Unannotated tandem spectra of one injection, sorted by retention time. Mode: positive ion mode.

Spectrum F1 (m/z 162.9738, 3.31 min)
• 69.0340 → 4.5;
• 79.0216 → 21.4;
• 80.9455 → 5.5;
• 84.9600 → 100.0;
• 85.0590 → 17.7;
• 99.0114 → 4.0;
• 102.9706 → 8.6;
• 117.0549 → 9.1;
• 139.9821 → 18.1;
• 145.0648 → 4.4

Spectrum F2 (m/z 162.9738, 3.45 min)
• 69.0341 → 4.5;
• 76.9699 → 5.5;
• 79.0217 → 31.6;
• 80.9454 → 6.4;
• 84.9600 → 100.0;
• 85.0592 → 32.4;
• 102.9704 → 6.4;
• 117.0549 → 12.3;
• 139.9822 → 16.7;
• 162.9742 → 5.3

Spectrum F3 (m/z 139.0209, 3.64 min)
• 56.9654 → 88.3;
• 61.0402 → 4.0;
• 76.9986 → 12.3;
• 79.0216 → 62.1;
• 86.0038 → 18.3;
• 97.9958 → 11.5;
• 107.0002 → 80.0;
• 116.0055 → 100.0;
• 120.0015 → 3.5;
• 125.0108 → 6.0

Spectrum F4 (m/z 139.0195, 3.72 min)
• 56.9654 → 76.5;
• 61.0401 → 3.9;
• 76.9986 → 10.9;
• 79.0215 → 55.9;
• 86.0038 → 19.6;
• 97.9909 → 3.3;
• 97.9949 → 8.0;
• 107.0001 → 74.3;
• 116.0055 → 100.0;
• 125.0108 → 4.1

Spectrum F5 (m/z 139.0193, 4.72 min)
• 56.9654 → 100.0;
• 76.9986 → 12.5;
• 79.0216 → 42.2;
• 86.0038 → 14.3;
• 97.9913 → 5.0;
• 97.9951 → 8.2;
• 107.0002 → 77.6;
• 116.0055 → 95.1;
• 120.0018 → 5.3;
• 125.0106 → 4.1

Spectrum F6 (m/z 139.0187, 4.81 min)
• 56.9654 → 100.0;
• 76.9986 → 12.9;
• 79.0215 → 48.9;
• 86.0038 → 18.1;
• 97.9910 → 5.3;
• 97.9950 → 7.9;
• 107.0002 → 81.9;
• 116.0055 → 98.1;
• 120.0018 → 3.9;
• 125.0108 → 6.8

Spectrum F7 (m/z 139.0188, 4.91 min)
• 56.9654 → 100.0;
• 76.9986 → 13.1;
• 79.0216 → 43.4;
• 86.0039 → 15.6;
• 97.9910 → 4.9;
• 97.9950 → 9.3;
• 107.0002 → 76.8;
• 116.0055 → 92.8;
• 120.0017 → 4.9;
• 125.0108 → 4.4

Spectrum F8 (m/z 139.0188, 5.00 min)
• 56.9654 → 100.0;
• 76.9986 → 11.8;
• 79.0216 → 40.8;
• 86.0038 → 13.5;
• 97.9909 → 4.0;
• 97.9950 → 8.1;
• 107.0002 → 78.7;
• 116.0055 → 95.7;
• 120.0018 → 3.3;
• 125.0107 → 5.5

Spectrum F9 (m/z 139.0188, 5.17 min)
• 56.9654 → 100.0;
• 76.9986 → 10.6;
• 79.0215 → 33.5;
• 86.0038 → 14.1;
• 97.9914 → 5.2;
• 97.9951 → 6.0;
• 107.0002 → 66.6;
• 116.0055 → 86.7;
• 120.0017 → 4.2;
• 125.0107 → 4.3

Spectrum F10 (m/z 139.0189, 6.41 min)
• 56.9654 → 100.0;
• 76.9986 → 6.8;
• 79.0216 → 27.0;
• 86.0038 → 10.5;
• 97.9916 → 6.6;
• 97.9952 → 4.9;
• 107.0002 → 54.2;
• 116.0055 → 65.4;
• 120.0019 → 2.9;
• 125.0106 → 2.7

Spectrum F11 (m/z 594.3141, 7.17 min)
• 79.0215 → 15.2;
• 126.0221 → 100.0;
• 159.1171 → 7.0;
• 161.1336 → 10.9;
• 208.0637 → 5.8;
• 319.2452 → 10.0;
• 337.2537 → 20.1;
• 355.2649 → 8.1;
• 462.2693 → 17.6;
• 480.2809 → 21.4

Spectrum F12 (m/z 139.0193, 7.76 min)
• 56.9654 → 100.0;
• 76.9986 → 6.7;
• 79.0215 → 17.5;
• 86.0038 → 8.3;
• 97.9916 → 7.5;
• 97.9950 → 2.8;
• 107.0001 → 40.0;
• 116.0055 → 45.8;
• 120.0017 → 3.5;
• 125.0106 → 2.0

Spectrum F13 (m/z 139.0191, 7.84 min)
• 56.9654 → 100.0;
• 76.9985 → 6.3;
• 79.0215 → 19.6;
• 86.0038 → 7.8;
• 95.0090 → 2.0;
• 97.9917 → 7.4;
• 107.0002 → 41.4;
• 116.0055 → 53.1;
• 120.0017 → 2.6;
• 125.0109 → 2.1

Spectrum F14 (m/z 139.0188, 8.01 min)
• 56.9654 → 100.0;
• 76.9986 → 5.9;
• 79.0216 → 18.4;
• 86.0037 → 7.2;
• 97.9917 → 6.6;
• 107.0002 → 38.7;
• 110.9965 → 2.0;
• 116.0055 → 46.9;
• 120.0019 → 3.3;
• 125.0110 → 2.7

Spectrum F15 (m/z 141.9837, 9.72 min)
• 76.9986 → 58.2;
• 77.9965 → 38.7;
• 86.0038 → 100.0;
• 87.0017 → 62.9;
• 89.0084 → 42.4;
• 95.0090 → 16.7;
• 98.0135 → 57.4;
• 100.9570 → 15.3;
• 101.0033 → 64.2;
• 118.9676 → 62.0

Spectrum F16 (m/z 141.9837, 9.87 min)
• 56.9655 → 16.1;
• 76.9987 → 55.4;
• 77.9966 → 43.8;
• 86.0038 → 100.0;
• 87.0017 → 68.2;
• 89.0084 → 32.8;
• 98.0137 → 69.6;
• 101.0033 → 69.9;
• 109.0199 → 17.4;
• 118.9676 → 74.5

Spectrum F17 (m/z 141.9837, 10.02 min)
• 56.9655 → 25.6;
• 76.9986 → 60.9;
• 77.9966 → 48.3;
• 86.0038 → 100.0;
• 87.0017 → 84.6;
• 89.0084 → 43.1;
• 98.0135 → 84.3;
• 100.9570 → 20.3;
• 101.0034 → 91.7;
• 118.9676 → 87.7

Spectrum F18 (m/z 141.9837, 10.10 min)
• 56.9654 → 16.6;
• 76.9987 → 51.9;
• 77.9965 → 44.1;
• 86.0038 → 100.0;
• 87.0016 → 61.1;
• 89.0083 → 38.4;
• 98.0136 → 65.9;
• 100.9569 → 21.3;
• 101.0033 → 77.5;
• 118.9675 → 67.2

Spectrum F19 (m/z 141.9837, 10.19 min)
• 76.9986 → 58.9;
• 77.9966 → 39.2;
• 86.0038 → 88.9;
• 87.0017 → 63.5;
• 89.0084 → 34.9;
• 98.0136 → 70.9;
• 100.9570 → 27.4;
• 101.0033 → 85.0;
• 110.0176 → 16.4;
• 118.9676 → 100.0

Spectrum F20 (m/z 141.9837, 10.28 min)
• 56.9654 → 15.9;
• 76.9986 → 50.1;
• 77.9965 → 27.7;
• 86.0039 → 83.5;
• 87.0017 → 52.2;
• 89.0086 → 30.7;
• 98.0136 → 64.4;
• 100.9571 → 25.6;
• 101.0033 → 77.1;
• 118.9676 → 100.0

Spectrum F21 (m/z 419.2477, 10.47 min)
• 79.0216 → 100.0;
• 139.0756 → 3.9;
• 167.0706 → 66.8;
• 177.0916 → 4.6;
• 193.0860 → 4.3;
• 197.0809 → 12.7;
• 259.1703 → 5.5;
• 277.1810 → 8.2;
• 291.1960 → 28.3;
• 309.2064 → 22.2

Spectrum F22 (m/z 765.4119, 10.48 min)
• 364.1553 → 49.6;
• 365.1642 → 17.1;
• 379.1786 → 12.9;
• 382.1672 → 100.0;
• 397.1882 → 36.5;
• 400.1771 → 8.9;
• 405.1798 → 9.4;
• 425.1843 → 92.9;
• 466.7914 → 7.7;
• 658.5390 → 8.9

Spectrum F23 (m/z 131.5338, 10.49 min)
• 78.9992 → 8.0;
• 79.0181 → 2.2;
• 88.0045 → 100.0;
• 97.0097 → 22.2;
• 111.0205 → 8.9;
• 115.9643 → 28.0;
• 116.9722 → 4.0

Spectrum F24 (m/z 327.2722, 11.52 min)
• 69.0704 → 4.3;
• 71.0861 → 3.6;
• 77.0057 → 50.0;
• 81.0702 → 3.2;
• 83.0858 → 4.3;
• 95.0161 → 100.0;
• 97.1013 → 4.9;
• 118.0321 → 13.2;
• 309.2621 → 5.7;
• 327.2725 → 49.1

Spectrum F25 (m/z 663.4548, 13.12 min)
• 57.0705 → 43.7;
• 327.0787 → 35.6;
• 333.0880 → 5.7;
• 383.1411 → 64.6;
• 431.6897 → 5.5;
• 439.2039 → 72.6;
• 459.9959 → 6.0;
• 495.2664 → 100.0;
• 551.3275 → 45.6;
• 607.3923 → 17.4

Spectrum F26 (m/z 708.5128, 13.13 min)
• 55.0297 → 5.6;
• 57.0705 → 30.9;
• 123.9651 → 3.2;
• 327.0771 → 13.6;
• 383.1411 → 45.7;
• 439.2037 → 64.4;
• 495.2669 → 100.0;
• 551.3302 → 40.6;
• 607.3922 → 28.1;
• 663.4549 → 11.9

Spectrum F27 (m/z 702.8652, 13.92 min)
• 90.9768 → 50.3;
• 158.9644 → 58.2;
• 226.9520 → 100.0;
• 294.9413 → 3.5;
• 362.9276 → 9.9

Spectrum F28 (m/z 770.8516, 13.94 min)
• 90.9768 → 50.1;
• 158.9644 → 66.3;
• 226.9518 → 100.0;
• 294.9410 → 3.6;
• 362.9268 → 13.3;
• 430.9168 → 3.0;
• 475.9930 → 2.2

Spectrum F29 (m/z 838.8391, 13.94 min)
• 90.9768 → 42.5;
• 91.8872 → 2.9;
• 158.9643 → 58.5;
• 226.9518 → 100.0;
• 226.9854 → 2.5;
• 283.0724 → 2.5;
• 294.9373 → 3.1;
• 362.9265 → 14.7;
• 430.9150 → 6.4;
• 781.4180 → 2.3

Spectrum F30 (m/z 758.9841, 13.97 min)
• 90.9767 → 2.7;
• 158.9639 → 2.5;
• 184.0737 → 14.7;
• 226.9509 → 2.9;
• 283.0705 → 100.0;
• 351.0576 → 10.5;
• 419.0450 → 8.4

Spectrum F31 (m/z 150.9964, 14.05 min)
• 77.9991 → 41.8;
• 78.0137 → 50.4;
• 87.0042 → 100.0;
• 98.0138 → 47.2;
• 110.0203 → 19.3;
• 112.9669 → 31.4;
• 113.9639 → 74.3;
• 118.9676 → 24.6;
• 128.0195 → 22.9;
• 141.9836 → 32.8

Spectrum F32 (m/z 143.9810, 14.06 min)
• 56.9654 → 13.9;
• 61.0078 → 8.8;
• 70.0130 → 70.3;
• 79.0182 → 100.0;
• 80.0161 → 7.7;
• 82.0228 → 6.6;
• 88.0234 → 20.7;
• 91.0281 → 15.5;
• 102.9545 → 5.5;
• 120.9651 → 20.2

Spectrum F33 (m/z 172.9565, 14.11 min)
• 90.9035 → 8.2;
• 99.0034 → 7.8;
• 100.1121 → 4.0;
• 104.0089 → 5.7;
• 122.0194 → 63.2;
• 131.9300 → 18.5;
• 132.0038 → 52.8;
• 145.0355 → 3.4;
• 149.9407 → 19.5;
• 150.0144 → 100.0

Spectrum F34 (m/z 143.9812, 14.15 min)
• 56.9654 → 13.8;
• 61.0078 → 10.3;
• 70.0130 → 71.5;
• 71.0110 → 5.8;
• 79.0182 → 100.0;
• 80.0162 → 7.6;
• 82.0228 → 7.4;
• 88.0234 → 16.1;
• 91.0280 → 14.1;
• 120.9651 → 4.3

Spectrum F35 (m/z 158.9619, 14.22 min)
• 55.9351 → 9.1;
• 76.9333 → 22.3;
• 79.0216 → 10.2;
• 81.0174 → 9.4;
• 107.0002 → 20.3;
• 116.0055 → 27.4;
• 117.9597 → 100.0;
• 128.9510 → 16.2;
• 135.9457 → 6.4;
• 135.9703 → 9.6

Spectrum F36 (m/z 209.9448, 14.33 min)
• 84.9604 → 6.9;
• 86.9561 → 14.2;
• 86.9646 → 7.1;
• 140.9970 → 5.1;
• 159.0070 → 66.7;
• 168.9176 → 57.9;
• 168.9914 → 84.3;
• 186.9282 → 44.9;
• 186.9656 → 14.3;
• 187.0019 → 100.0

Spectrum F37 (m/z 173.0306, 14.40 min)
• 90.9035 → 6.1;
• 99.0035 → 8.7;
• 104.0088 → 5.4;
• 113.9639 → 4.4;
• 122.0195 → 58.4;
• 131.9301 → 15.3;
• 132.0038 → 53.7;
• 149.9408 → 13.3;
• 150.0145 → 100.0;
• 173.0306 → 6.1

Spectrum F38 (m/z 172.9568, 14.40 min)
• 90.9034 → 6.3;
• 99.0034 → 8.5;
• 104.0088 → 6.2;
• 113.9639 → 5.4;
• 122.0194 → 62.7;
• 130.9668 → 4.5;
• 131.9301 → 15.5;
• 132.0038 → 52.1;
• 149.9407 → 15.1;
• 150.0145 → 100.0

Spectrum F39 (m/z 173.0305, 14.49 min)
• 90.9035 → 5.9;
• 99.0035 → 8.8;
• 104.0089 → 5.9;
• 113.9640 → 7.3;
• 122.0195 → 63.0;
• 131.9300 → 14.6;
• 131.9673 → 5.6;
• 132.0038 → 58.1;
• 149.9407 → 12.9;
• 150.0145 → 100.0

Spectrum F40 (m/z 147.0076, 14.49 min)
• 62.0190 → 66.4;
• 64.9278 → 5.2;
• 79.0216 → 85.2;
• 105.9541 → 9.4;
• 105.9810 → 15.4;
• 114.9864 → 100.0;
• 123.9647 → 32.7;
• 123.9917 → 52.5;
• 124.0152 → 49.4;
• 134.9200 → 32.1

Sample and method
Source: Mus musculus
Instrument: Q Exactive
Study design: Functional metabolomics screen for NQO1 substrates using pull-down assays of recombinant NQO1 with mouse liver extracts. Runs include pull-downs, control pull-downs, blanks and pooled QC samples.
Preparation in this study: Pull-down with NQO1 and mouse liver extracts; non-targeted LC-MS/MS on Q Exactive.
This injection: material: liver extract
Title: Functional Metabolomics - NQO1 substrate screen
